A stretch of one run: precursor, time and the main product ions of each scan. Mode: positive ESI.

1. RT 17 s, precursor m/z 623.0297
'296.878': 46
'354.956': 43
'393.971': 26
'422.980': 46
'455.995': 75
'473.930': 28
'540.007': 59
'541.016': 39
'558.023': 27
'623.022': 100

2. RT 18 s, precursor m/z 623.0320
'250.915': 52
'400.935': 52
'424.150': 56
'477.989': 54
'540.010': 71
'540.992': 44
'558.014': 35
'623.032': 100

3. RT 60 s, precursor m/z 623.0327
'312.008': 29
'334.065': 38
'423.306': 38
'475.997': 24
'540.007': 68
'623.029': 100

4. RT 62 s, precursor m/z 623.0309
'125.991': 32
'137.011': 36
'265.018': 44
'267.932': 60
'287.943': 42
'331.959': 33
'333.957': 46
'336.067': 61
'341.225': 37
'363.943': 38
'393.972': 40
'413.980': 42
'414.961': 38
'424.903': 46
'426.786': 36
'454.771': 35
'454.932': 39
'455.991': 44
'470.656': 52
'477.191': 41
'477.987': 46
'486.854': 45
'491.973': 39
'514.546': 39
'533.210': 39
'540.012': 73
'558.021': 43
'623.033': 100

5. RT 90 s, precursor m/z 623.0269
'60.890': 48
'204.965': 37
'210.959': 40
'243.940': 53
'261.792': 41
'313.204': 37
'326.935': 43
'328.922': 37
'332.944': 51
'335.014': 41
'340.839': 41
'365.211': 48
'381.035': 42
'393.991': 40
'399.980': 36
'410.976': 66
'415.963': 50
'428.937': 43
'439.433': 63
'449.318': 45
'452.819': 43
'483.976': 41
'492.401': 37
'502.853': 37
'511.399': 49
'531.545': 46
'558.018': 37
'623.032': 100

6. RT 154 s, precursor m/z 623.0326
'130.846': 21
'140.074': 25
'228.988': 49
'245.072': 28
'267.266': 23
'287.957': 26
'296.908': 30
'301.147': 24
'343.399': 25
'348.068': 20
'353.960': 30
'375.846': 27
'404.926': 22
'433.023': 23
'434.961': 25
'444.981': 20
'456.804': 32
'462.806': 26
'475.989': 22
'478.000': 24
'479.958': 29
'483.356': 24
'494.004': 27
'540.007': 35
'541.029': 27
'541.094': 25
'558.015': 24
'623.035': 100

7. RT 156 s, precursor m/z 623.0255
'216.086': 39
'234.882': 36
'242.010': 54
'245.929': 41
'311.939': 44
'321.822': 36
'331.947': 60
'354.940': 38
'395.967': 75
'398.122': 53
'398.411': 38
'413.976': 42
'420.897': 40
'438.026': 36
'447.794': 34
'457.977': 36
'468.851': 50
'478.995': 39
'493.875': 44
'505.429': 43
'512.002': 49
'516.501': 39
'520.643': 65
'540.008': 100
'540.973': 39
'541.010': 46
'543.139': 38
'604.265': 35

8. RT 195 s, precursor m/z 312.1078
'118.922': 7
'131.001': 7
'134.097': 6
'144.076': 6
'154.063': 6
'166.975': 6
'182.060': 65
'182.096': 8
'183.067': 7
'184.068': 6
'205.951': 6
'209.168': 6
'210.054': 74
'210.091': 54
'210.131': 7
'211.059': 26
'211.098': 10
'212.165': 7
'238.022': 6
'238.087': 100
'239.091': 45
'240.093': 7
'263.907': 6
'282.075': 20
'282.106': 6
'283.075': 15
'284.083': 6
'310.105': 18

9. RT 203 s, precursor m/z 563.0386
'156.011': 6
'158.005': 4
'271.031': 20
'272.030': 6
'273.026': 4
'293.014': 100
'294.015': 22
'295.010': 21
'311.026': 8
'345.001': 16
'363.010': 14

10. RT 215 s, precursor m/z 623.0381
'151.005': 100
'180.151': 61
'217.125': 86
'238.903': 62
'243.969': 62
'274.928': 62
'287.937': 70
'291.934': 66
'310.932': 59
'318.305': 76
'333.978': 70
'350.970': 89
'352.902': 66
'353.058': 93
'369.972': 89
'373.971': 63
'379.043': 65
'397.927': 77
'414.332': 88
'429.926': 82
'438.030': 57
'442.882': 96
'458.016': 76
'460.905': 73
'471.701': 58
'505.080': 61
'540.008': 92
'620.434': 58

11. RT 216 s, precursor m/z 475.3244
'100.993': 11
'116.003': 12
'189.981': 9
'210.983': 9
'221.041': 13
'224.939': 12
'240.134': 9
'240.941': 10
'247.906': 12
'249.979': 10
'254.846': 12
'292.033': 10
'293.012': 11
'301.064': 13
'315.153': 12
'334.960': 12
'341.229': 13
'344.889': 15
'358.970': 15
'359.253': 9
'360.905': 9
'367.029': 9
'371.963': 11
'391.262': 11
'400.788': 14
'435.239': 9
'457.306': 12
'475.326': 100

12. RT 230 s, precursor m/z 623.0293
'158.018': 64
'215.146': 86
'216.086': 68
'262.928': 68
'271.003': 64
'274.924': 68
'308.996': 62
'310.925': 53
'320.953': 59
'333.934': 69
'349.961': 51
'356.829': 51
'361.021': 50
'369.971': 50
'390.947': 62
'399.940': 58
'413.970': 100
'436.990': 78
'451.935': 50
'455.984': 84
'461.216': 85
'502.452': 50
'503.785': 62
'538.008': 50
'540.008': 78
'541.011': 55
'574.866': 64
'613.860': 57

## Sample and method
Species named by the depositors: Homo sapiens
Mass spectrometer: maXis
Preparation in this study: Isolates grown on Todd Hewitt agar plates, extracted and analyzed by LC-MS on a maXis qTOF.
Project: CF Strains Todd Hewitt Agar
Tags: Cystic fibrosis, bacterial isolates
MassIVE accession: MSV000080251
